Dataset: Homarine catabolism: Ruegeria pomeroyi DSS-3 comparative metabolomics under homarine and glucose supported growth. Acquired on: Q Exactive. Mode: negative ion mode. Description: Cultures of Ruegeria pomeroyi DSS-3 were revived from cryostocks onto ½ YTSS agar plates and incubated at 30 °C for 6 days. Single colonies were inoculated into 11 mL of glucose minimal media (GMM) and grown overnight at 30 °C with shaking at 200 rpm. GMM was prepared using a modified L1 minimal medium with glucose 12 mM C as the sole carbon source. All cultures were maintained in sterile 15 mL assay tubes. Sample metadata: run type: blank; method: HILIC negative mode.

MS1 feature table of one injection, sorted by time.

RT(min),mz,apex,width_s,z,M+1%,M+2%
13.18,123.9009,5.0e4,49,-,-,-
13.18,118.9409,4.3e4,14,-,-,-
13.21,145.0510,3.0e5,8,-,-,-
13.21,171.0668,1.5e5,26,-,-,-
13.21,133.0509,1.2e5,23,-,-,-
13.21,214.0816,1.0e5,12,-,-,-
13.21,95.0238,1.0e5,14,-,-,-
13.21,90.0085,8.4e4,8,-,-,-
13.21,173.0824,6.9e4,10,-,-,-
13.21,172.0621,5.6e4,20,-,-,-
13.21,67.0289,4.7e4,10,-,-,-
13.21,133.0590,4.2e4,6,-,-,-
13.21,164.0456,4.1e4,22,-,-,-
13.21,173.0459,3.8e4,22,-,-,-
13.21,82.0479,3.3e4,10,-,-,-
13.21,138.0298,3.2e4,9,-,-,-
13.23,61.0269,5.0e4,10,-,-,-
13.25,65.0132,2.0e5,11,-,-,-
13.25,162.9592,1.9e5,67,-,-,-
13.25,61.0165,9.7e4,17,-,-,-
13.25,180.9574,9.2e4,62,-,-,-
13.25,138.0186,6.6e4,55,-,-,-
13.25,108.0555,5.4e4,11,-,-,-
13.25,187.0618,4.7e4,17,-,-,-
13.25,139.0503,3.5e4,7,-,-,-
13.26,129.0546,3.7e4,12,-,-,-
13.26,120.0192,3.2e4,12,-,-,-
13.28,84.9894,5.1e4,77,-,-,-
13.28,110.0429,3.4e4,18,-,-,-
13.29,108.0192,8.2e4,17,-,-,-
13.29,61.0028,6.7e4,9,-,-,-
13.29,134.0713,6.0e4,12,-,-,-
13.29,161.0824,4.4e4,16,-,-,-
13.29,127.0502,3.6e4,7,-,-,-
13.31,96.9762,3.4e5,21,-,-,-
13.31,188.9387,1.0e5,67,-,-,-
13.31,190.0728,3.7e4,29,-,-,-
13.33,133.0396,4.0e4,32,-,-,-
13.33,61.0079,3.3e4,12,-,-,-
13.33,146.9650,3.2e4,16,-,-,-
13.34,95.9749,3.9e4,33,-,-,-
13.38,222.9146,8.7e4,61,-,-,-
13.38,146.0714,6.4e4,36,-,-,-
13.38,117.0910,4.1e4,35,-,-,-
13.38,119.0603,3.6e4,13,-,-,-
13.39,107.0239,1.1e5,12,-,-,-
13.39,160.0507,5.6e4,16,-,-,-
13.39,133.0590,3.3e4,12,-,-,-
13.41,108.0555,5.0e4,9,-,-,-
13.41,116.9584,3.8e4,41,-,-,-
13.42,134.9595,4.3e4,28,-,-,-
13.42,311.9017,3.2e4,7,-,-,-
13.44,186.0777,1.0e5,22,-,-,-
13.44,294.9037,5.0e4,45,-,-,-
13.44,161.0458,4.6e4,20,-,-,-
13.44,119.0239,4.6e4,15,-,-,-
13.46,166.9565,8.8e4,68,-,-,-
13.46,123.0187,4.3e4,13,-,-,-
13.46,127.0503,3.9e4,10,-,-,-
13.49,129.0294,4.6e4,58,-,-,-
13.50,61.0358,6.4e4,10,-,-,-
13.50,135.0554,3.8e4,11,-,-,-
13.52,246.9297,7.0e4,41,-,-,-
13.52,72.9919,3.2e4,10,-,-,-
13.54,144.9745,7.5e4,63,-,-,-
13.54,389.0180,5.6e4,13,-,-,-
13.55,61.0167,1.3e5,7,-,-,-
13.55,129.0546,5.2e4,22,-,-,-
13.55,410.9994,3.8e4,9,-,-,-
13.57,367.0358,3.4e5,16,1,14,-
13.57,156.9956,3.6e4,34,-,-,-
13.57,221.1542,3.2e4,9,-,-,-
13.58,183.0136,4.7e4,17,-,-,-
13.60,94.0286,4.2e4,48,-,-,-
13.60,227.2013,3.8e4,21,-,-,-
13.63,74.9925,1.6e5,109,-,-,-
13.63,200.9857,1.2e5,9,-,-,-
13.63,262.9072,4.8e4,33,-,-,-
13.63,239.1398,3.7e4,26,-,-,-
13.65,193.9726,3.2e4,6,-,-,-
13.67,139.9744,3.5e4,29,-,-,-
13.67,100.0028,3.5e4,30,-,-,-
13.70,90.9701,3.4e5,145,-,-,-
13.70,322.8866,3.6e4,7,-,-,-
13.72,134.9596,3.4e4,10,-,-,-
13.73,61.0171,9.5e4,7,-,-,-
13.75,61.0096,4.0e4,7,-,-,-
13.75,125.8990,3.1e4,9,-,-,-
13.75,283.6296,3.1e4,18,-,-,-
13.80,113.0344,6.2e4,9,-,-,-
13.82,139.0503,4.1e4,7,-,-,-
13.83,133.0508,1.2e5,11,-,-,-
13.83,137.0346,8.9e4,12,-,-,-
13.83,164.0456,7.1e4,7,-,-,-
13.83,173.0458,6.3e4,8,-,-,-
13.83,221.1543,4.2e4,9,-,-,-
13.83,313.9311,3.8e4,24,-,-,-
13.87,208.9339,3.4e4,4,-,-,-
13.88,274.8968,3.3e4,7,-,-,-
13.90,158.9336,1.1e5,16,-,-,-
13.90,236.9115,6.7e4,10,-,-,-
13.90,200.0936,4.0e4,9,-,-,-
13.92,260.8733,5.4e4,5,-,-,-
13.92,192.9097,5.0e4,7,-,-,-
13.93,238.8911,9.4e4,11,-,-,-
13.93,95.9749,5.6e4,5,-,-,-
13.93,456.8082,5.4e4,5,-,-,-
13.93,78.9176,4.3e4,55,-,-,-
13.93,98.9654,4.1e4,7,-,-,-
13.95,149.0082,1.3e5,8,-,-,-
13.97,111.0188,7.3e4,21,-,-,-
13.97,171.9905,3.8e4,5,-,-,-
13.98,175.9362,9.6e4,12,-,-,-
13.98,127.0502,4.7e4,6,-,-,-
14.00,336.8588,1.4e5,13,-,-,-
14.00,176.9327,1.3e5,9,-,-,-
14.00,189.0775,1.1e5,10,-,-,-
14.00,121.0396,1.0e5,19,-,-,-
14.00,146.0349,7.7e4,13,-,-,-
14.00,133.0396,7.4e4,11,-,-,-
14.00,116.0242,6.7e4,11,-,-,-
14.00,156.9260,5.7e4,6,-,-,-
14.00,61.0042,4.9e4,9,-,-,-
14.01,108.0191,1.2e5,10,-,-,-
14.01,528.9501,1.1e5,9,-,-,-
14.01,152.0456,1.0e5,8,-,-,-
14.01,173.0823,9.8e4,8,-,-,-
14.01,149.0459,9.3e4,14,-,-,-
14.01,177.0773,9.0e4,24,-,-,-
14.01,187.0618,8.2e4,19,-,-,-
14.01,146.0714,8.1e4,7,-,-,-
14.01,67.0289,7.2e4,17,-,-,-
14.01,218.9048,7.1e4,10,-,-,-
14.01,96.0555,7.0e4,10,-,-,-
14.01,160.0507,6.8e4,12,-,-,-
14.01,184.0621,6.2e4,11,-,-,-
14.01,116.0342,5.4e4,7,-,-,-
14.01,135.0553,5.3e4,15,-,-,-
14.01,164.0456,5.1e4,5,-,-,-
14.01,135.0665,5.1e4,14,-,-,-
14.03,65.0132,3.4e5,10,-,-,-
14.03,138.0663,1.8e5,9,-,-,-
14.03,111.0551,1.7e5,6,-,-,-
14.03,186.0778,1.5e5,10,-,-,-
14.03,99.0187,1.4e5,23,-,-,-
14.03,97.0395,1.2e5,10,-,-,-
14.03,100.9449,9.8e4,10,-,-,-
14.03,96.9836,9.4e4,5,-,-,-
14.03,93.0082,9.0e4,14,-,-,-
14.03,84.0191,9.0e4,8,-,-,-
14.03,69.0081,8.7e4,18,-,-,-
14.03,684.9714,8.3e4,6,-,-,-
14.03,134.0714,7.9e4,5,-,-,-
14.03,492.8795,7.7e4,8,-,-,-
14.03,72.0078,7.4e4,15,-,-,-
14.03,161.0824,7.4e4,8,-,-,-
14.03,202.0727,6.2e4,9,-,-,-
14.05,98.9654,3.9e4,6,-,-,-
14.06,409.0010,1.7e5,13,-,-,-
14.08,142.9721,3.3e5,8,-,-,-
14.08,115.0389,9.7e4,9,-,-,-
14.09,210.0590,1.1e5,6,-,-,-
14.09,63.9994,8.2e4,28,-,-,-
14.11,238.9445,2.9e5,6,-,-,-
14.11,61.0167,2.0e5,7,-,-,-
14.11,97.9787,2.0e5,5,-,-,-
14.13,129.0909,1.0e5,13,-,-,-
14.14,152.9166,2.1e5,11,-,-,-
14.18,96.7118,2.0e5,5,-,-,-
14.19,123.0552,3.6e5,10,-,-,-
14.19,162.0664,3.6e5,9,-,-,-
14.19,236.8834,3.1e5,14,-,-,-
14.19,136.9390,2.5e5,15,-,-,-
14.19,115.0753,2.4e5,109,-,-,-
14.21,97.2066,3.1e5,7,-,-,-
14.21,61.1154,2.4e5,23,-,-,-
14.21,314.8646,2.4e5,12,-,-,-
14.22,65.9973,3.0e5,9,-,-,-
14.22,99.0188,2.8e5,8,-,-,-
14.22,125.0345,2.7e5,7,-,-,-
14.22,114.0184,2.7e5,6,-,-,-
14.22,215.0737,2.6e5,13,-,-,-
14.22,330.8419,2.6e5,8,-,-,-
14.22,149.0459,1.8e5,8,-,-,-
14.22,123.9672,1.8e5,16,-,-,-
14.22,177.0773,1.5e5,5,-,-,-
14.24,61.0359,2.4e5,15,-,-,-
14.24,123.9224,2.0e5,9,-,-,-
14.25,98.0235,3.5e5,8,-,-,-
14.25,111.0552,3.4e5,8,-,-,-
14.25,86.0235,2.9e5,25,-,-,-
14.25,74.0235,2.0e5,18,-,-,-
14.25,226.8387,1.4e5,20,-,-,-
14.27,152.9165,2.2e5,7,-,-,-
14.27,214.0802,2.0e5,48,-,-,-
14.27,256.2363,1.8e5,18,-,-,-
14.29,218.9048,1.6e5,5,-,-,-
14.30,121.0433,2.7e5,8,-,-,-
14.32,284.2674,9.7e4,8,-,-,-
14.33,61.0166,2.4e5,6,-,-,-
